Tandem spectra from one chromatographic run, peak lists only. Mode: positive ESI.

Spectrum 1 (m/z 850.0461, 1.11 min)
187.0936|7, 194.0000|5, 204.9200|6, 209.9042|5, 211.0491|7, 223.0941|5, 243.0463|5, 265.2465|5, 295.1057|6, 372.0558|4,
394.0706|6, 437.1258|5, 502.9555|8, 530.9983|5, 572.3491|5, 573.9672|5, 583.9686|4, 584.0070|5, 596.2581|6, 610.3146|13,
619.8591|5, 648.6585|7, 654.7786|9, 681.8855|6, 742.8326|6, 763.0745|6, 808.0005|100, 808.1284|6, 808.5347|7, 808.5743|4,
808.9022|5, 809.0010|19, 810.0146|7, 810.9954|6, 812.2583|6, 813.7263|5

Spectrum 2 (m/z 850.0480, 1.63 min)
408.0271|8, 445.2552|6, 447.9101|7, 465.9815|5, 476.9750|4, 522.8851|7, 564.9684|5, 567.8685|7, 582.6483|8, 608.8030|6,
638.6879|5, 646.8169|5, 652.5322|5, 655.9643|4, 656.8912|8, 657.9973|6, 660.7639|5, 675.9718|5, 684.6706|5, 693.9971|6,
701.1901|5, 702.0378|6, 730.8107|5, 731.7997|5, 737.7864|4, 761.1647|5, 772.2281|5, 803.6190|4, 807.5176|5, 807.8622|6,
808.0015|100, 808.1165|4, 809.0012|30, 809.9993|10, 812.9213|6, 818.0643|5

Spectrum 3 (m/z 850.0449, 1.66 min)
114.8918|5, 175.0342|10, 185.0355|10, 243.0278|7, 280.8542|6, 431.0295|5, 446.9095|8, 461.8755|7, 476.9664|5, 492.8778|8,
498.7515|6, 534.8394|6, 583.9975|8, 612.8169|4, 642.9553|6, 661.6381|6, 675.9941|5, 682.1088|5, 704.8375|6, 722.7883|7,
727.8743|5, 768.3552|7, 798.5555|7, 802.7910|6, 805.6096|5, 807.4839|7, 807.9988|100, 808.0819|13, 808.3540|5, 808.4727|5,
808.9974|19, 809.5753|6, 810.0430|9, 811.0068|5, 812.7174|5, 815.8713|5

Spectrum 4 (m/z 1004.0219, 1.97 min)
82.9422|13, 84.0776|11, 187.7738|7, 227.0874|7, 265.0360|7, 314.0734|8, 343.2128|8, 567.7451|8, 572.1301|8, 622.8021|9,
688.8743|8, 697.8408|8, 697.9247|8, 721.7301|5, 744.7624|6, 768.8783|6, 769.8101|8, 773.8859|6, 838.7235|8, 849.7844|6,
864.7188|6, 883.7914|9, 890.8141|7, 922.0084|15, 943.9877|100, 944.1014|6, 944.2235|7, 944.9959|12, 945.1277|8, 945.4150|6,
945.5678|6, 946.0042|9, 946.6920|6, 948.6450|8, 952.2853|8, 957.9988|8

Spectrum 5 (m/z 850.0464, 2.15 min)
140.1345|6, 251.9685|11, 278.1425|9, 349.0824|6, 431.0750|7, 449.8814|8, 483.9730|5, 489.0679|7, 512.9149|5, 518.9879|4,
587.8470|5, 600.1868|7, 614.5012|5, 614.7574|6, 617.0070|6, 624.8333|4, 643.9286|5, 655.9772|5, 668.8161|7, 675.1440|8,
690.5455|5, 713.1317|7, 722.8312|4, 726.2289|7, 735.1869|8, 773.0406|9, 779.5984|6, 796.5683|4, 808.0021|100, 808.1677|9,
809.0043|35, 809.0778|6, 810.0158|8, 831.5491|8, 839.9969|4, 850.0525|14

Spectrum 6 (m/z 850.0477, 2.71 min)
81.0325|12, 96.9217|9, 135.0353|13, 150.9730|12, 152.0569|14, 186.0719|14, 191.1313|11, 200.9895|9, 269.1753|11, 314.1125|9,
328.0138|9, 347.1465|10, 358.9001|13, 363.7935|10, 383.8427|11, 397.4124|9, 413.0985|9, 459.8658|10, 502.1716|9, 514.0367|9,
531.7915|10, 566.0751|10, 651.5886|12, 654.6876|9, 655.9648|8, 657.9825|9, 682.0989|10, 716.0334|12, 721.9553|9, 724.9441|9,
796.6752|9, 807.9971|100, 808.1534|11, 808.9998|46, 810.0046|14, 850.0443|13

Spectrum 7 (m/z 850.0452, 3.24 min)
161.0169|12, 211.0404|12, 217.1220|11, 218.0779|11, 242.1174|11, 280.1982|15, 295.1021|9, 345.1268|8, 393.0923|12, 395.1721|15,
438.9812|13, 463.2176|9, 483.7451|9, 505.2985|14, 541.8588|9, 578.4045|11, 590.7805|10, 591.2686|10, 647.0391|10, 647.8079|8,
657.8338|9, 663.6743|11, 675.9856|10, 678.9192|11, 696.9833|9, 698.2083|9, 700.1531|13, 727.1231|9, 727.4877|9, 734.8516|12,
772.5039|13, 806.9412|9, 807.9994|100, 808.9977|30, 810.0010|10, 850.0520|14

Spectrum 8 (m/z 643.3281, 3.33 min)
85.0501|14, 86.0989|14, 132.1040|13, 143.1175|14, 167.0815|17, 171.1452|16, 173.0566|13, 182.9080|12, 185.0543|17, 211.0311|32,
217.0429|13, 229.1515|100, 230.1578|23, 240.0836|13, 263.1010|13, 286.1432|35, 287.1621|13, 288.1128|13, 317.1493|12, 342.2081|14,
342.9882|13, 352.1446|12, 381.0315|17, 387.1880|23, 388.1890|13, 390.9551|18, 393.0529|13, 397.1662|21, 400.1469|15, 415.1804|44,
433.0497|19, 466.3031|13, 512.2362|22, 582.1037|16, 598.3176|13, 643.3373|30

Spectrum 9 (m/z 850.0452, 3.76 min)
146.0599|8, 204.0841|5, 211.1125|9, 273.0897|8, 287.1789|7, 295.1157|5, 297.0826|6, 312.1914|7, 313.1792|5, 362.9442|6,
367.0191|8, 387.2339|7, 490.6909|8, 496.9858|6, 549.9821|5, 569.0341|7, 586.0742|7, 601.7455|7, 604.9242|6, 633.2784|5,
642.9195|13, 650.8623|7, 660.0688|6, 671.7541|6, 682.9444|5, 692.0030|6, 732.2081|5, 791.1682|9, 804.9941|7, 807.9966|100,
808.5455|6, 809.0120|26, 809.0792|7, 810.0045|5, 847.6646|6, 850.0500|11

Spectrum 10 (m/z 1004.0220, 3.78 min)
140.0732|9, 165.9221|8, 177.0518|13, 187.0581|8, 280.2081|10, 382.1926|11, 401.8865|6, 429.0916|11, 526.8834|12, 568.0008|7,
574.5098|7, 574.9531|7, 584.2661|7, 592.2502|6, 605.7410|10, 620.6608|6, 627.3395|8, 630.0011|6, 633.3034|7, 672.7127|6,
693.2114|7, 701.9952|9, 753.2000|8, 765.0081|8, 769.9258|8, 802.9762|8, 830.1445|6, 832.6436|8, 863.0418|8, 896.0546|8,
904.8112|9, 923.0135|6, 943.9905|100, 944.9887|12, 945.0604|7, 946.0193|7

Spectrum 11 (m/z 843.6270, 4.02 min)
299.2073|16, 302.1994|10, 304.1619|13, 308.8742|13, 326.2121|16, 471.2009|24, 516.5540|16, 520.9003|15, 537.9559|12, 552.6427|10,
578.0604|11, 596.7822|12, 606.2794|13, 613.0479|10, 652.3441|10, 658.9356|9, 664.5094|16, 670.7448|14, 681.6880|14, 689.8452|10,
690.7173|10, 694.2326|10, 700.8161|10, 703.1704|12, 704.2620|9, 710.8080|14, 720.9773|11, 733.7852|12, 752.9056|12, 794.7621|11,
817.0353|16, 826.3632|24, 839.0345|10, 841.6506|11, 843.6229|100

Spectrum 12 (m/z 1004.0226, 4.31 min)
135.0005|9, 161.0144|8, 223.8814|9, 272.9977|12, 291.2016|8, 302.0680|15, 304.9701|8, 326.1725|6, 376.7789|7, 404.0253|8,
429.1163|7, 431.9334|11, 490.2638|6, 506.4608|9, 522.9665|7, 546.2310|7, 576.9758|8, 630.8694|7, 642.8387|8, 663.7612|7,
692.9968|8, 710.2938|7, 716.3674|7, 765.6514|9, 770.8030|6, 796.9602|7, 816.9668|6, 861.0690|8, 861.6465|6, 918.9896|7,
922.0112|8, 943.9912|100, 944.9995|21, 945.9883|7, 987.5403|6, 990.8540|7

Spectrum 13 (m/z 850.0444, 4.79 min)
134.9982|18, 140.0873|13, 161.0119|18, 164.9224|17, 244.1290|13, 244.9061|12, 252.7420|8, 266.0597|17, 283.1541|17, 304.9668|10,
348.9225|10, 355.0687|9, 369.1129|11, 410.9917|11, 417.3146|15, 440.1441|11, 452.7527|11, 478.0304|9, 494.8301|8, 528.9662|9,
531.9330|13, 555.7641|18, 594.8510|14, 612.7920|14, 622.9312|9, 628.7097|11, 647.0139|14, 655.9438|14, 692.6779|12, 795.1433|12,
808.0005|100, 808.9956|21, 810.0016|15, 813.3632|11, 813.9869|9, 829.4462|10

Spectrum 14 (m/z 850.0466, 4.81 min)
135.0022|9, 159.1106|9, 175.9849|10, 183.1474|11, 205.0623|12, 253.9728|9, 278.8190|7, 298.9564|10, 309.1678|8, 332.1197|7,
340.2144|8, 343.2166|8, 344.1821|8, 447.2204|7, 450.0203|8, 464.9864|7, 471.9133|8, 485.2811|11, 496.7777|9, 550.9058|7,
564.8265|7, 592.2746|8, 594.0223|8, 645.2808|10, 650.0869|8, 709.0656|9, 750.6983|8, 759.3065|9, 765.0689|9, 803.2469|8,
807.9955|100, 808.9977|16, 809.1225|12, 809.9971|11, 842.7988|8, 850.0422|8

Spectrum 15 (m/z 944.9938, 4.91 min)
137.0524|24, 172.0332|27, 180.9053|23, 181.0283|29, 204.0700|21, 241.0793|22, 256.8065|28, 278.1091|32, 313.9431|21, 337.2692|35,
340.1631|23, 376.9914|22, 384.9218|22, 406.2100|30, 474.8196|20, 488.9621|23, 517.1370|20, 556.6407|37, 572.3347|22, 603.1998|21,
626.0807|31, 633.1486|29, 644.9879|25, 666.6628|25, 698.0246|25, 713.0304|28, 723.2369|21, 731.8641|23, 757.7625|23, 779.0762|20,
824.0106|23, 830.9697|29, 852.8585|21, 867.0002|22, 893.5336|25, 944.9860|100

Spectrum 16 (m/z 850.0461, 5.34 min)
85.0960|6, 135.0028|9, 145.0623|6, 223.1178|6, 232.8481|6, 281.1407|6, 350.8896|6, 397.2297|6, 413.0294|6, 462.7344|6,
481.2084|8, 507.1010|6, 510.8502|6, 528.8840|6, 538.6893|7, 549.5349|10, 554.9069|9, 563.1695|10, 568.1763|7, 578.9641|7,
582.8305|8, 583.9973|9, 588.9122|7, 597.1805|7, 606.1718|7, 628.8842|6, 656.9777|7, 675.9547|9, 695.4745|9, 725.5911|8,
804.8872|6, 808.0043|100, 809.0021|14, 810.0275|8, 813.9132|6, 850.0571|6

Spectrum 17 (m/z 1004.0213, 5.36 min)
135.0027|18, 140.0677|16, 144.1062|12, 158.0168|8, 164.0709|9, 174.0546|7, 184.1739|12, 186.0210|10, 240.1601|7, 255.1368|8,
351.1168|9, 420.2844|7, 435.1704|9, 453.0447|8, 553.2505|8, 566.8315|9, 622.9164|8, 633.0836|9, 671.3268|12, 694.8037|8,
733.8230|8, 742.5833|7, 792.8357|8, 795.8667|7, 809.0038|8, 810.8537|10, 834.8940|7, 836.8193|7, 850.0048|11, 861.8804|9,
869.9586|8, 936.8471|10, 943.9896|100, 944.0955|9, 944.9860|27, 957.6422|8

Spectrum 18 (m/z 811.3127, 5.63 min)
132.9893|10, 140.0685|8, 177.1788|8, 184.0747|10, 227.7469|9, 295.0304|8, 321.1445|11, 340.9407|7, 367.2477|8, 368.1244|8,
370.7263|9, 398.0978|8, 409.1665|7, 422.4510|8, 424.9880|9, 425.1349|100, 426.1374|28, 426.2060|10, 427.1328|16, 457.1793|8,
476.7447|8, 490.1319|9, 503.1961|10, 533.0843|8, 555.0332|7, 578.9544|9, 594.8994|8, 596.0200|10, 610.0247|8, 618.8892|8,
630.8547|7, 636.8102|7, 663.2084|9, 719.2650|7, 750.9650|11, 800.4941|7

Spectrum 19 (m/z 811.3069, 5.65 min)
102.0888|6, 117.9006|8, 135.0028|6, 184.0759|12, 186.0779|8, 206.8938|8, 251.0886|9, 284.8928|7, 295.1499|6, 340.2619|7,
340.9370|6, 366.1627|6, 372.1361|6, 376.1387|7, 396.4059|9, 411.1326|7, 425.1359|100, 425.2256|6, 426.1388|52, 427.1403|16,
428.7458|7, 458.7660|7, 459.1280|7, 470.9420|7, 555.9748|6, 557.0393|7, 565.1335|7, 611.7982|6, 633.0033|7, 635.8823|6,
637.8890|9, 646.8367|7, 725.0929|6, 731.9391|7, 755.0888|6, 799.9822|6

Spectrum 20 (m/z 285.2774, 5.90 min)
88.0731|26, 102.0902|37, 122.0835|41, 140.1461|28, 144.0727|20, 162.0578|30, 167.0609|21, 176.0612|24, 187.0988|18, 191.1969|33,
214.1241|19, 224.2385|24, 229.1530|17, 237.1660|24, 244.2597|27, 268.2592|16, 270.2766|100, 270.3110|28, 271.2859|19, 280.7840|34

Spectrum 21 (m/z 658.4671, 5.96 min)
86.0559|8, 124.0839|6, 130.1029|4, 135.0005|5, 162.0123|4, 166.1552|5, 226.2523|7, 228.9965|5, 231.0950|4, 242.2866|18,
244.2630|100, 245.2650|32, 256.1060|5, 268.9858|5, 329.8808|6, 332.7139|8, 353.4298|5, 353.9532|5, 358.1844|6, 362.2514|4,
379.9574|4, 399.1971|8, 421.0017|8, 437.1954|8, 443.9770|4, 452.8245|5, 502.4916|7, 507.0157|5, 527.9333|5, 533.1346|5,
546.9886|7, 565.7385|6, 569.0672|6, 587.1477|6, 603.0726|5, 623.1344|6

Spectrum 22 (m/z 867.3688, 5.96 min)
80.9430|3, 157.0660|3, 195.0978|2, 204.8772|4, 215.8672|2, 252.9094|4, 258.9356|3, 274.8302|3, 278.8056|2, 298.1937|2,
313.0138|3, 339.0017|2, 358.8882|3, 363.2472|3, 430.6825|2, 437.1883|5, 437.2751|3, 438.1964|2, 439.1935|2, 450.2647|3,
451.3071|3, 453.1164|3, 453.1656|100, 454.1689|26, 455.1676|13, 456.1584|2, 467.1920|2, 513.9232|3, 517.5392|3, 584.8476|3,
672.8828|2, 686.7836|3, 706.9388|2, 763.0794|3, 768.2223|3, 864.6426|2

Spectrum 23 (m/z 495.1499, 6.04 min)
124.9934|7, 143.0010|7, 176.8561|5, 191.1118|6, 227.0544|8, 242.8015|6, 253.1213|7, 267.1242|7, 303.1158|6, 319.3018|7,
346.9943|7, 399.3561|7, 419.1643|4, 425.7711|8, 437.1920|100, 437.2625|9, 437.3792|11, 438.1996|42, 439.1562|5, 439.1978|9,
440.5320|5, 441.1121|5, 455.7396|5, 467.7896|5, 471.1707|6, 478.1303|4

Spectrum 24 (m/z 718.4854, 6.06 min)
119.0843|11, 134.9982|9, 184.0768|7, 189.1384|9, 214.2028|11, 239.2371|11, 302.2606|7, 302.3135|8, 303.2716|12, 303.7426|9,
304.2852|100, 305.2515|8, 305.2856|26, 306.1622|7, 308.1724|8, 337.2765|6, 415.2260|7, 416.2028|9, 437.1935|67, 438.2057|16,
439.2104|6, 454.2979|6, 511.1018|6, 514.0992|8, 529.1400|7, 549.0317|6, 556.9738|8, 571.1891|10, 576.5005|8, 577.1002|9,
577.5143|11, 605.5553|9, 611.0562|11, 625.1410|9, 633.0236|7, 675.1023|7

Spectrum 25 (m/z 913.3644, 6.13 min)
122.1186|4, 173.0043|3, 204.2317|3, 245.0895|4, 261.7162|4, 281.1405|3, 346.1244|4, 361.7332|4, 390.8684|3, 410.6569|4,
414.1690|4, 415.2094|5, 437.1927|100, 437.3664|4, 438.1962|42, 439.1944|9, 440.0186|4, 440.3940|4, 453.1596|7, 471.1654|4,
472.1893|4, 490.1888|4, 495.1538|21, 496.1446|13, 497.1527|7, 498.2893|4, 498.6044|3, 499.1017|4, 499.1621|71, 499.2527|3,
500.1715|22, 500.2792|4, 567.1765|4, 677.0606|3, 886.2983|3, 911.0400|3

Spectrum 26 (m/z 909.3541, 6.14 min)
162.7950|5, 207.9960|3, 259.0666|3, 281.1405|4, 295.9904|3, 298.7156|3, 345.1414|4, 355.0609|4, 367.7924|4, 418.4440|3,
418.7816|3, 437.1919|100, 437.2786|3, 437.9902|4, 438.1971|36, 438.2754|4, 439.1973|10, 455.2027|4, 489.4233|3, 490.9946|3,
491.1347|8, 493.1573|4, 493.3247|4, 494.3744|4, 495.1510|29, 495.2367|3, 496.1541|6, 497.1418|9, 497.1835|3, 499.1638|30,
500.1582|3, 537.1628|3, 566.8215|3, 630.5626|3, 820.1457|3, 867.3759|3

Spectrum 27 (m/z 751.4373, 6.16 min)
71.0511|4, 98.9795|7, 119.0843|6, 121.0972|5, 134.9982|10, 168.0619|5, 177.0862|5, 185.0759|5, 191.0843|7, 276.9334|5,
281.1339|6, 304.9736|5, 307.1298|4, 311.1211|5, 314.9053|6, 323.1102|4, 335.2184|10, 336.4153|7, 337.1012|4, 337.1668|4,
337.2070|6, 337.3019|5, 418.2246|7, 433.2400|4, 436.1079|6, 437.1936|100, 437.2688|8, 438.1982|26, 439.1999|11, 440.2023|7,
440.7450|5, 516.8973|6, 517.1595|5, 570.1063|4, 574.9387|4, 606.5583|6

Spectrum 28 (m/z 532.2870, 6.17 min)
84.9108|18, 93.0661|14, 98.0364|17, 110.0953|12, 111.0401|13, 118.0888|16, 119.0831|100, 120.0870|16, 129.0575|9, 133.0604|17,
133.0948|17, 135.0882|14, 155.1065|11, 157.0984|11, 169.1046|12, 197.1328|11, 198.1780|8, 212.1681|11, 217.1366|11, 220.9583|18,
231.1040|11, 234.1359|12, 257.1569|12, 267.1729|10, 285.1142|11, 297.1237|17, 316.9970|17, 326.0146|14, 357.1430|17, 357.1993|10,
367.2552|10, 437.1959|46, 437.2544|12, 438.2019|12, 439.1727|9, 444.9659|12

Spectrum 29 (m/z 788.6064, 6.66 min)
105.0647|16, 115.0729|12, 117.0925|12, 120.9637|14, 138.9016|13, 157.1233|16, 175.1314|12, 184.0719|100, 185.0786|25, 185.9721|12,
187.1423|13, 231.1524|15, 258.8108|11, 309.0173|12, 322.9137|11, 328.0312|13, 341.2967|11, 357.1392|13, 366.8858|14, 427.0640|11,
433.3268|15, 434.2542|12, 437.2067|12, 464.8747|14, 498.2475|11, 512.2167|12, 519.1096|11, 579.0260|15, 583.3535|12, 586.2233|12,
605.5463|35, 612.0391|13, 666.4783|11, 774.7319|12, 786.5929|15, 788.5961|18

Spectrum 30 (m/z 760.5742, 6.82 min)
53.0077|6, 101.0230|7, 137.8213|8, 158.9025|5, 184.0735|100, 185.0766|18, 186.0807|6, 201.9824|6, 291.1507|5, 295.2249|6,
352.8470|7, 357.1542|6, 368.0174|6, 370.7912|7, 379.1324|5, 437.2003|5, 447.8550|6, 456.0747|7, 461.0935|5, 479.2391|10,
480.2362|5, 485.2808|5, 514.6850|6, 563.3248|5, 571.1983|5, 575.4916|6, 605.5011|5, 612.2308|6, 614.7222|7, 622.4844|6,
637.2865|5, 718.0496|5, 723.0173|5, 726.4744|5, 733.4510|5, 760.5778|11

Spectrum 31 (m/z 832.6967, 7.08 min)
133.0887|8, 146.9816|9, 168.0928|7, 180.9160|6, 181.8878|9, 184.0736|100, 185.0776|17, 186.0725|6, 201.1104|7, 227.1952|7,
247.0917|10, 249.0046|7, 263.2107|7, 374.1136|10, 421.2547|6, 434.9257|6, 464.3777|6, 480.9336|8, 534.8987|7, 552.5061|8,
553.7507|7, 604.9781|6, 614.3232|6, 617.1003|7, 642.1587|7, 647.5947|12, 648.6329|7, 653.2582|6, 653.3954|7, 689.6467|6,
690.6470|7, 691.6109|6, 724.7505|6, 808.0170|14, 829.4689|8, 832.7054|6

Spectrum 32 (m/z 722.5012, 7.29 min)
86.0919|12, 89.0585|10, 108.8702|12, 109.0944|12, 131.0707|11, 132.0328|17, 133.0831|31, 134.0851|22, 134.9959|14, 165.0962|11,
167.9073|11, 184.0729|100, 185.0821|13, 204.1097|11, 246.1271|10, 247.2061|21, 250.9847|11, 272.0264|14, 291.2359|12, 292.2301|11,
301.1431|18, 335.2533|20, 337.2801|12, 360.0039|10, 363.9978|11, 422.1732|11, 453.3450|14, 493.9947|12, 575.5038|12, 577.5162|33,
578.5104|24, 579.5261|16, 581.5182|10, 604.5284|14, 605.5469|27, 703.5716|12

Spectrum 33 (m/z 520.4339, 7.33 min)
84.0812|5, 86.0946|6, 116.0667|4, 119.0952|4, 124.9999|7, 134.9978|6, 135.1137|4, 140.0709|6, 150.0607|4, 165.0092|5,
169.0892|5, 183.9473|4, 184.0228|4, 184.0720|23, 205.0452|3, 225.1683|4, 239.0925|4, 242.2822|100, 243.2805|13, 279.1012|5,
308.7554|4, 316.9476|4, 326.7796|5, 329.2422|5, 333.1819|6, 342.1971|4, 346.9980|5, 347.3017|4, 353.8635|3, 361.1552|5,
441.7929|5, 455.2135|4, 463.2946|4, 475.2398|4, 481.3348|4, 494.3747|4

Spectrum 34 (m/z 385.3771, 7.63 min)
81.0664|16, 121.1036|11, 123.1135|12, 129.9940|10, 130.0733|9, 139.1312|10, 163.1147|9, 168.1597|7, 173.0618|11, 189.0943|13,
212.1476|8, 238.9570|5, 242.2872|10, 264.2725|8, 267.1629|15, 270.1409|8, 287.1112|9, 316.2999|8, 320.9588|10, 321.2153|5,
324.3252|100, 325.0316|13, 325.3265|22, 326.3374|20, 326.7397|5, 326.8799|6, 327.0883|10, 341.1972|11, 341.2266|10, 345.2372|9,
357.2140|7, 366.3678|5, 368.3452|11, 383.2499|5

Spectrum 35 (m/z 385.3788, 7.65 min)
95.0887|12, 110.1036|10, 119.0821|9, 120.9877|11, 123.1136|7, 139.1220|8, 162.0730|10, 163.1325|9, 176.1482|6, 183.1069|8,
184.0712|9, 220.1464|6, 221.1326|6, 225.0459|8, 227.1292|11, 237.1109|6, 266.2865|8, 273.8259|12, 279.9185|8, 296.1718|9,
300.1431|6, 323.2423|5, 324.3239|100, 325.3281|40, 326.3412|13, 326.9232|4, 333.1889|7, 344.2039|6, 356.2981|6, 385.3818|6

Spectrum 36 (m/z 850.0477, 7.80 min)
59.0087|15, 99.9748|18, 111.1239|20, 126.0535|16, 139.8521|19, 184.0733|83, 204.0853|32, 211.8323|16, 221.1386|16, 264.2565|18,
277.2510|16, 313.2741|17, 316.0527|23, 321.2370|16, 355.2371|15, 363.1600|17, 367.1409|14, 397.3880|16, 437.1047|14, 446.1236|15,
575.5049|39, 577.5154|25, 597.4960|18, 616.6014|16, 630.4351|15, 639.1195|15, 661.6100|22, 662.6225|21, 663.4539|20, 663.6231|20,
688.6289|15, 735.4874|15, 808.0055|100, 808.9943|38, 830.5717|14, 845.7036|15

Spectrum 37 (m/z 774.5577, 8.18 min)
62.0601|7, 86.0946|5, 137.1779|6, 146.9838|8, 158.1115|9, 164.1140|7, 175.1339|6, 177.1099|6, 184.0725|100, 184.1101|7,
185.0745|12, 205.1062|6, 264.2688|7, 266.2443|6, 289.1088|7, 311.3032|6, 328.3132|5, 329.3177|6, 362.2739|6, 385.2771|6,
388.2867|8, 447.1526|7, 496.3918|6, 528.9017|6, 530.3565|6, 540.9703|6, 563.5747|7, 574.5596|17, 575.5468|6, 577.5223|9,
578.5187|5, 601.6038|6, 629.5367|8, 768.4698|6, 770.5499|6, 771.5934|5

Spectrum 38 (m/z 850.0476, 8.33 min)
98.0581|15, 149.0591|14, 184.0742|65, 204.0820|12, 263.2462|12, 264.2697|13, 299.0011|12, 305.3141|11, 318.2904|13, 341.3075|13,
372.2245|12, 378.3369|26, 392.0527|12, 395.3145|14, 520.2502|11, 521.3452|11, 539.3955|16, 565.5497|12, 568.2427|14, 576.5341|14,
577.5238|12, 579.5431|13, 580.1318|12, 582.3604|14, 627.5839|12, 661.6121|14, 662.6286|17, 674.6118|13, 690.5034|12, 726.5446|11,
790.5115|13, 795.5787|12, 808.0042|100, 808.9979|35, 847.6882|14, 850.0393|19

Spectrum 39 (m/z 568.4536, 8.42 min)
98.9815|12, 106.0533|14, 123.1164|25, 134.0897|12, 166.0937|13, 167.9382|19, 171.1140|12, 173.0175|13, 205.1932|13, 211.2310|11,
213.1567|16, 256.2556|14, 260.2392|12, 282.2817|12, 283.1675|13, 284.1819|15, 299.3036|11, 304.7689|11, 308.3015|11, 311.2922|31,
325.1502|11, 368.3491|100, 369.3546|35, 370.3513|23, 378.9546|12, 383.3562|28, 384.3463|22, 394.3675|12, 399.6541|11, 437.2836|12,
442.9175|14, 450.4420|11, 512.3969|12, 565.3699|13, 566.3865|11, 568.4467|18

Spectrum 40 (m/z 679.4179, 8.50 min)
140.0685|9, 144.0608|7, 147.1190|8, 175.1314|6, 184.0742|20, 210.1432|7, 258.1461|8, 264.2703|12, 267.1172|6, 269.1268|8,
288.1904|7, 324.1867|7, 331.7248|7, 349.2716|6, 353.2603|7, 376.3393|8, 377.3349|7, 393.2224|8, 415.2745|6, 436.1827|7,
518.4917|11, 519.2592|7, 519.5038|7, 521.3586|7, 536.4584|7, 536.5027|14, 537.4752|8, 551.3256|9, 552.3248|7, 578.5432|7,
584.3671|8, 607.3880|22, 629.5272|7, 673.3575|6, 677.4055|12, 679.4194|100

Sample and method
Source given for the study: Homo sapiens
Mass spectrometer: maXis
Preparation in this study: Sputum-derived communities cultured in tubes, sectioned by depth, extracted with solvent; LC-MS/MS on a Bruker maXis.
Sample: material: sputum culture section; treatment: untreated
Dataset: 3D WinCF Tubes
Tags: cystic fibrosis
Repository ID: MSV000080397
